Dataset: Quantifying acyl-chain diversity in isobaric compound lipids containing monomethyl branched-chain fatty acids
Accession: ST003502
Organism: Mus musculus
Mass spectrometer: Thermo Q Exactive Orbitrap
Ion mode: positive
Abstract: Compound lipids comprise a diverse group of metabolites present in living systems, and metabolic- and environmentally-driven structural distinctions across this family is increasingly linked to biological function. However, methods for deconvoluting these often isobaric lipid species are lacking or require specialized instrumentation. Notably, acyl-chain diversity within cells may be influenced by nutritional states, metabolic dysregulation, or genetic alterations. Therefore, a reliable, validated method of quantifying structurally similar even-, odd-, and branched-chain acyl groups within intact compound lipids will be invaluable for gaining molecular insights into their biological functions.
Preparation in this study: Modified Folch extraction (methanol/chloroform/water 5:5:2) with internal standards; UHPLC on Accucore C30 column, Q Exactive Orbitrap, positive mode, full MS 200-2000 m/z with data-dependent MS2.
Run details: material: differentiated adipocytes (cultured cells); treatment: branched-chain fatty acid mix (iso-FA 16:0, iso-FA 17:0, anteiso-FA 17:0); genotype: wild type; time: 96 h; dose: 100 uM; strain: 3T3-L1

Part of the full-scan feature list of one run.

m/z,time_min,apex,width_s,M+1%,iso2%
651.5334,20.13,3.2e5,7,-,-
820.6419,20.14,3.0e6,7,52,14
814.5316,20.14,5.5e5,5,59,-
1221.3460,20.14,4.7e5,5,85,58
666.6389,20.14,3.5e5,5,-,-
629.5495,20.15,3.3e6,7,47,14
783.6362,20.15,9.7e5,7,63,-
816.6076,20.15,8.3e5,5,57,-
1498.1172,20.15,6.0e5,6,98,-
610.5033,20.17,3.1e6,7,41,11
889.5797,20.17,5.9e5,7,53,-
638.5352,20.17,4.9e5,5,45,-
906.6063,20.17,4.6e5,7,42,-
644.5237,20.17,3.7e5,7,54,-
858.5980,20.17,3.0e5,6,-,-
560.5006,20.18,1.7e6,5,35,-
758.6031,20.18,7.4e5,6,60,-
625.6231,20.18,7.0e5,5,44,-
264.2680,20.18,5.8e5,6,22,-
639.6391,20.18,4.1e5,4,-,-
710.5092,20.18,3.3e5,8,-,-
1584.1862,20.18,3.1e5,15,-,-
611.6070,20.18,3.1e5,5,35,-
597.5236,20.18,3.0e5,7,-,-
1486.1195,20.20,3.7e5,7,113,-
839.6626,20.20,3.1e5,5,-,-
846.6570,20.20,3.0e5,8,50,-
584.5603,20.21,8.8e5,7,42,-
1496.1633,20.21,8.3e5,6,107,34
684.2023,20.23,2.2e6,8,54,42
692.5216,20.23,1.1e6,7,51,11
1534.1799,20.23,1.1e6,9,82,48
776.5548,20.23,8.3e5,9,64,-
608.5244,20.23,6.1e5,13,54,-
1512.1347,20.23,3.7e5,6,-,-
779.6013,20.23,3.6e5,6,-,-
802.5700,20.23,3.6e5,5,-,-
1523.1818,20.24,1.4e6,6,-,-
786.5399,20.24,7.1e5,9,-,-
782.6049,20.24,6.4e5,10,-,-
1466.1151,20.24,4.4e5,6,77,-
1525.1852,20.24,3.3e5,4,-,-
748.5284,20.26,4.1e5,6,-,-
696.6484,20.26,3.8e5,7,62,-
766.5344,20.27,1.0e6,8,51,-
1492.1296,20.27,9.8e5,8,85,-
1560.1945,20.27,9.1e5,8,101,58
1518.1479,20.27,5.9e5,6,87,-
1572.1943,20.27,5.7e5,6,92,-
1504.1310,20.27,3.8e5,7,79,59
775.5438,20.27,3.1e5,5,-,-
790.5711,20.27,3.1e5,6,-,-
1549.1978,20.28,1.3e6,7,-,-
603.5346,20.28,9.9e5,6,38,-
577.5184,20.30,2.8e6,8,36,10
728.6028,20.30,2.5e6,6,39,13
740.5192,20.30,1.7e6,10,44,-
710.5924,20.30,1.3e6,6,52,19
1436.0667,20.30,9.4e5,5,68,54
818.6049,20.30,8.5e5,5,65,-
820.5837,20.30,6.7e5,6,49,-
1462.0810,20.30,6.2e5,6,97,56
805.6424,20.30,4.0e5,8,57,-
548.5391,20.30,3.4e5,5,50,-
774.6951,20.30,3.1e5,5,-,-
1512.0962,20.31,8.8e5,5,74,54
546.5241,20.31,8.0e5,6,39,-
819.6576,20.31,5.5e5,9,-,-
848.6164,20.31,5.3e5,6,53,-
1516.1280,20.31,4.7e5,8,66,-
1508.0687,20.31,4.0e5,5,85,52
433.3307,20.31,3.1e5,239,-,-
745.6212,20.33,3.0e6,7,45,12
1486.0834,20.33,1.9e6,4,94,51
1542.1468,20.33,9.4e5,9,112,57
564.5341,20.33,5.3e5,7,-,-
261.1481,20.33,5.1e5,244,-,-
565.5375,20.33,3.4e5,4,-,-
1554.1471,20.33,3.0e5,5,149,79
627.5341,20.34,1.6e6,6,49,-
1536.0988,20.34,1.6e6,5,103,47
869.6723,20.34,5.8e5,6,46,33
862.6310,20.34,5.8e5,5,53,-
660.5410,20.34,4.2e5,6,33,-
1456.0721,20.34,3.5e5,11,89,70
714.5427,20.36,2.6e6,9,52,12
790.5343,20.36,2.5e6,7,55,-
806.5692,20.36,5.8e5,8,71,-
822.6364,20.36,5.3e5,7,60,-
855.6577,20.36,4.2e5,7,69,-
850.6297,20.36,4.1e5,7,72,-
1558.0803,20.36,3.1e5,4,90,52
1507.0929,20.36,3.0e5,4,-,-
733.6212,20.37,2.5e6,6,47,14
809.6503,20.37,1.1e6,9,55,14
808.6424,20.37,8.0e5,5,-,-
816.5508,20.39,3.3e5,6,-,-
796.6198,20.40,3.5e6,8,52,8
836.6152,20.40,2.4e6,7,52,-
1564.1262,20.40,3.7e5,9,71,-
605.5501,20.41,6.7e5,9,52,-
1522.1819,20.41,6.5e5,5,85,-
822.5977,20.41,5.6e5,9,59,-
772.5775,20.41,3.0e5,5,-,-
535.4717,20.43,1.8e6,8,42,-
838.6300,20.43,1.4e6,8,-,-
834.5965,20.43,8.6e5,8,-,-
1492.1706,20.43,6.8e5,5,105,58
1518.1853,20.43,5.9e5,5,113,-
1586.2102,20.43,4.3e5,7,114,70
636.5202,20.43,3.9e5,10,-,-
1574.2117,20.43,3.7e5,5,74,56
1548.1948,20.44,3.6e6,6,89,48
820.6191,20.44,5.3e5,11,70,-
1536.1942,20.44,5.0e5,6,106,49
553.4827,20.44,4.1e5,6,56,-
646.5397,20.44,3.6e5,8,43,-
570.5086,20.46,3.7e6,7,38,10
575.4641,20.46,1.5e6,8,38,8
561.4874,20.46,1.4e6,6,33,5
766.5731,20.46,1.2e6,15,45,-
299.2575,20.46,1.1e6,6,17,-
812.5580,20.46,1.1e6,8,50,34
706.5370,20.46,9.8e5,6,32,10
1570.1751,20.46,3.9e5,6,88,-
792.5890,20.46,3.3e5,9,55,-
311.2574,20.47,1.7e6,7,22,-
774.5413,20.47,1.3e6,13,57,-
325.2731,20.47,8.3e5,7,21,-
751.5604,20.47,5.4e5,9,-,-
579.4980,20.47,4.7e5,7,41,-
1506.1484,20.47,4.0e5,4,82,41
540.5341,20.49,1.6e6,5,35,8
601.4799,20.49,1.3e6,7,38,9
572.4879,20.49,3.2e5,15,-,-
1526.1513,20.49,3.1e5,5,69,67
745.6221,20.50,3.2e6,7,-,-
794.6045,20.50,2.8e6,7,53,-
782.6049,20.50,9.1e5,9,59,-
1520.2014,20.50,3.7e5,9,88,-
1500.1403,20.50,3.7e5,6,88,39
778.5348,20.50,3.6e5,8,57,-
830.6325,20.51,5.0e5,7,-,-
684.5782,20.53,3.2e5,5,-,-
776.5578,20.54,3.5e6,6,53,-
797.6527,20.54,2.1e6,6,61,15
748.5253,20.54,1.6e6,8,53,8
790.5594,20.54,7.5e5,16,46,-
1074.0627,20.54,5.1e5,4,77,-
798.5405,20.54,4.7e5,8,45,-
808.6437,20.54,4.5e5,5,-,-
596.6087,20.56,3.3e6,7,45,8
768.5871,20.56,1.8e6,9,50,-
581.5722,20.56,1.4e6,7,-,-
281.2945,20.56,9.1e5,6,24,-
575.4909,20.56,5.6e5,6,33,-
603.4593,20.56,4.7e5,8,41,-
652.5507,20.57,3.1e6,7,44,11
629.4745,20.57,2.1e6,7,37,10
666.5662,20.57,9.4e5,7,48,-
680.5821,20.57,7.7e5,9,54,-
1096.0455,20.57,6.6e5,5,81,27
353.2679,20.57,5.7e5,8,31,-
694.5974,20.57,5.6e5,7,37,15
595.5879,20.57,4.9e5,7,-,-
645.4482,20.57,4.0e5,8,40,-
804.5487,20.59,6.0e5,8,34,-
663.4956,20.59,4.8e5,5,42,-
708.6135,20.59,4.1e5,9,51,-
534.5242,20.60,1.8e6,6,38,-
658.5397,20.60,1.2e6,6,43,-
552.5346,20.60,9.9e5,6,47,-
638.5364,20.60,3.7e5,8,-,-
684.5526,20.60,3.4e5,5,56,-
794.5687,20.61,1.4e6,6,52,-
560.4704,20.61,5.3e5,10,-,-
574.5167,20.61,4.1e5,6,40,-
1263.8300,20.61,3.8e5,7,96,30
784.5821,20.63,2.3e6,7,49,-
532.4391,20.63,8.8e5,10,37,-
735.6597,20.63,7.0e5,7,52,17
706.5372,20.63,6.0e5,7,-,-
860.6129,20.63,4.3e5,6,-,-
537.3952,20.63,3.7e5,10,45,-
796.6208,20.64,1.7e6,7,42,-
515.4124,20.64,1.6e6,11,34,-
758.5665,20.64,1.1e6,18,52,-
771.6371,20.64,7.1e5,7,-,-
755.5740,20.64,6.7e5,13,-,-
827.6334,20.64,5.2e5,7,-,-
784.6199,20.64,4.5e5,9,44,-
834.5976,20.66,2.8e6,7,55,-
710.5925,20.66,1.6e6,12,47,16
822.6366,20.66,5.0e5,7,-,-
792.6697,20.66,4.4e5,9,52,-
776.5158,20.66,3.0e5,5,45,-
754.5349,20.67,2.1e6,7,48,-
568.5657,20.67,1.4e6,7,46,-
758.6053,20.67,1.4e6,9,51,-
465.3571,20.67,1.3e6,10,28,-
591.5341,20.67,9.3e5,7,41,10
764.6393,20.67,9.2e5,10,60,-
778.6543,20.67,3.7e5,10,63,-
676.5269,20.69,6.8e5,6,48,-
806.6863,20.69,4.4e5,10,57,-
589.4798,20.70,2.0e6,6,41,-
547.4719,20.70,3.3e5,13,-,-
605.4540,20.70,3.2e5,6,-,-
770.5692,20.71,3.6e6,10,48,15
766.5739,20.71,2.8e6,7,53,-
724.5249,20.71,1.9e6,7,46,-
765.5766,20.71,7.4e5,10,-,-
787.6043,20.71,6.5e5,3,-,-
820.7377,20.71,5.2e5,5,-,-
750.5402,20.71,5.2e5,7,43,-
822.7511,20.71,5.1e5,5,-,-
848.7698,20.71,4.3e5,4,-,-
850.7848,20.71,3.7e5,8,-,-
742.6169,20.71,3.4e5,6,51,-
758.2214,20.73,3.6e6,6,68,57
650.5351,20.73,1.4e6,8,39,-
760.6210,20.74,2.0e6,8,51,-
774.5418,20.74,1.6e6,6,46,19
734.6048,20.76,3.7e6,7,44,-
778.5743,20.76,2.5e6,8,50,-
836.6093,20.76,5.6e5,12,-,-
800.5566,20.76,4.0e5,7,47,-
1490.1513,20.76,3.1e5,8,90,-
705.5591,20.77,5.5e5,12,32,-
1562.1459,20.77,3.0e5,5,95,-
1550.2136,20.79,8.3e5,5,101,57
1540.1687,20.79,6.1e5,5,99,48
796.6202,20.80,1.5e6,7,-,-
523.4717,20.80,7.4e5,7,34,-
811.0977,20.80,6.7e5,5,-,-
878.5871,20.80,3.4e5,8,46,-
826.5712,20.82,1.5e6,7,48,24
558.5091,20.82,6.9e5,6,-,-
1598.2083,20.82,5.7e5,4,115,69
864.6487,20.82,3.5e5,8,51,-
634.5397,20.83,1.3e6,7,44,-
728.6030,20.83,7.5e5,6,43,-
563.4642,20.83,6.5e5,7,32,-
788.5181,20.83,6.3e5,7,53,-
807.6326,20.83,5.3e5,7,-,-
822.6330,20.83,4.9e5,5,63,-
285.2419,20.83,4.6e5,5,-,-
769.5940,20.83,3.7e5,6,-,-
796.5838,20.84,3.3e6,7,56,-
660.5553,20.84,1.9e6,6,46,10
567.4978,20.84,1.9e6,6,41,9
826.6305,20.84,1.5e6,8,59,16
325.2731,20.84,4.4e5,5,-,-
696.5769,20.84,4.3e5,8,38,-
639.4960,20.84,3.7e5,7,63,-
299.2574,20.84,3.6e5,7,-,-
575.5028,20.86,3.4e6,6,42,9
339.2888,20.86,2.6e6,7,24,-
631.4696,20.86,6.9e5,7,49,-
638.5693,20.86,5.9e5,4,44,-
688.5504,20.86,5.7e5,7,41,-
665.5108,20.86,5.6e5,5,42,-
1558.1769,20.86,5.0e5,5,112,56
1155.9689,20.86,4.9e5,6,91,34
754.6171,20.86,3.9e5,19,49,-
640.5863,20.86,3.2e5,6,41,-
626.5708,20.86,3.1e5,6,-,-
605.4538,20.87,1.4e6,6,36,9
593.5133,20.87,9.5e5,7,40,-
629.5497,20.87,6.4e5,6,44,-
698.2544,20.87,4.3e5,7,130,-
822.7510,20.87,3.2e5,8,-,-
391.2572,20.87,3.0e5,87,-,-
792.5509,20.89,1.9e6,6,44,13
781.6202,20.89,1.5e6,7,50,13
979.7566,20.89,3.5e5,7,62,-
676.5506,20.89,3.2e5,19,-,-
822.6593,20.90,1.8e6,6,55,32
586.5039,20.90,1.0e6,8,37,-
690.5415,20.90,5.8e5,6,40,-
844.6401,20.90,5.4e5,6,51,-
726.5661,20.90,4.7e5,6,51,-
699.2548,20.90,3.3e5,6,64,-
833.6498,20.92,3.4e6,7,56,16
798.6364,20.92,4.5e5,9,53,-
341.2680,20.92,3.1e5,7,-,-
367.2836,20.93,1.6e6,6,25,-
738.5403,20.93,6.9e5,7,48,-
633.4488,20.93,5.0e5,9,-,-
580.6025,20.93,4.4e5,6,45,-
634.4518,20.93,3.9e5,16,-,-
680.5819,20.95,2.3e6,7,43,-
694.5974,20.95,2.3e6,7,47,20
617.4748,20.95,2.0e6,9,37,9
659.4641,20.95,1.5e6,7,46,12
708.6130,20.95,1.4e6,7,53,-
722.6286,20.95,1.2e6,7,46,9
766.6182,20.95,6.2e5,9,57,-
547.4713,20.95,5.1e5,6,-,-
798.5977,20.97,1.7e6,8,50,-
551.5506,20.97,1.6e6,7,37,-
652.6709,20.97,9.2e5,8,42,8
451.3607,20.99,9.7e5,199,-,-
720.5531,20.99,7.9e5,7,35,11
548.5397,21.00,3.4e6,6,42,7
566.5502,21.00,2.3e6,6,41,6
588.5321,21.00,9.0e5,6,38,-
824.6132,21.00,8.8e5,9,50,-
782.6509,21.00,3.5e5,7,56,-
724.6081,21.02,2.4e6,13,50,17
605.5500,21.02,9.2e5,7,46,-
752.6390,21.02,6.3e5,14,59,-
465.3573,21.02,5.3e5,10,26,-
636.5556,21.02,5.0e5,10,53,-
790.5291,21.02,4.7e5,10,52,-
778.5734,21.02,3.3e5,8,-,-
768.5510,21.03,3.1e6,8,47,-
807.6348,21.03,1.8e6,7,54,15
750.6236,21.03,1.4e6,10,61,-
796.6207,21.03,7.1e5,6,54,-
1492.1313,21.03,3.8e5,5,95,48
847.6888,21.03,3.5e5,7,47,-
784.5844,21.05,1.1e6,8,51,-
648.5548,21.05,5.1e5,7,48,-
653.5121,21.05,3.1e5,6,53,-
780.5897,21.06,1.7e6,8,47,-
612.5920,21.08,3.4e6,6,40,8
563.5030,21.08,2.1e6,15,-,-
778.6195,21.08,2.0e6,13,46,-
756.6340,21.08,1.4e6,7,49,12
776.5581,21.08,7.9e5,7,42,-
438.3480,21.08,4.4e5,67,-,-
626.5701,21.08,3.4e5,7,45,-
450.3572,21.09,3.2e6,199,-,-
664.5507,21.09,2.1e6,9,45,-
327.2889,21.09,9.2e5,8,22,-
311.2576,21.09,8.9e5,7,-,-
422.3260,21.09,5.3e5,99,-,-
619.4693,21.09,5.2e5,14,43,-
669.5067,21.09,4.5e5,7,41,-
692.5826,21.09,4.5e5,7,-,-
808.6660,21.10,5.9e5,7,61,-
830.6480,21.12,1.2e6,7,48,16
803.5429,21.12,7.0e5,19,53,18
828.6470,21.12,3.7e5,10,67,-
429.2397,21.13,1.0e6,23,28,-
435.3214,21.13,6.4e5,71,-,-
660.5555,21.13,4.1e5,6,57,-
840.6470,21.15,8.0e5,6,47,16
702.5663,21.15,6.3e5,11,46,-
574.5557,21.15,5.7e5,5,43,-
798.6365,21.15,5.0e5,10,-,-
592.5660,21.15,4.6e5,5,41,-
821.6505,21.16,1.5e6,6,54,14
734.5688,21.16,4.8e5,9,51,18
385.2736,21.16,3.8e5,5,29,-
761.6527,21.16,3.2e5,6,52,-
605.5839,21.18,7.8e5,7,41,-
746.6041,21.18,3.1e5,7,47,-
832.2400,21.19,1.7e6,6,83,71
577.4797,21.19,1.7e6,6,39,8
772.6211,21.19,7.0e5,10,51,-
537.4874,21.21,1.1e6,6,35,-
572.5241,21.21,1.1e6,6,44,-
805.6398,21.21,4.3e5,9,23,-
629.5111,21.22,1.3e6,7,38,-
313.2731,21.22,1.2e6,7,21,-
299.2575,21.22,9.0e5,6,21,-
781.5930,21.22,8.5e5,6,-,-
339.2889,21.22,7.6e5,8,23,-
589.5185,21.22,6.1e5,7,37,-
802.5729,21.22,3.9e5,6,43,-
722.6287,21.24,3.6e6,7,51,13
736.6444,21.24,2.6e6,8,49,-
673.4797,21.24,2.6e6,7,48,16
624.5559,21.24,2.4e6,7,42,-
547.4716,21.24,1.3e6,6,41,-
325.2732,21.24,1.2e6,5,19,-
564.5062,21.24,8.4e5,16,20,-
782.6492,21.24,6.6e5,10,57,-
521.4562,21.24,5.1e5,8,38,-
581.5133,21.24,4.6e5,6,49,-
648.5562,21.24,4.2e5,7,55,-
768.5892,21.25,2.0e6,6,68,-
790.5672,21.25,4.5e5,10,52,-
776.5559,21.26,1.2e6,7,46,-
760.5843,21.26,1.1e6,10,51,-
794.6045,21.26,4.3e5,8,29,-
773.6530,21.28,2.0e6,8,40,-
712.6078,21.28,1.8e6,10,44,13
825.6855,21.28,4.2e5,8,-,-
798.5384,21.28,3.7e5,7,45,-
795.6371,21.28,3.7e5,7,-,-
748.6203,21.29,1.2e6,7,45,-
467.3729,21.29,9.8e5,10,32,-
535.4715,21.29,3.7e5,7,45,-
743.5790,21.31,2.8e6,12,49,14
367.2837,21.31,8.3e5,6,26,-
711.6316,21.31,5.8e5,12,17,-
759.5507,21.31,3.4e5,12,54,-
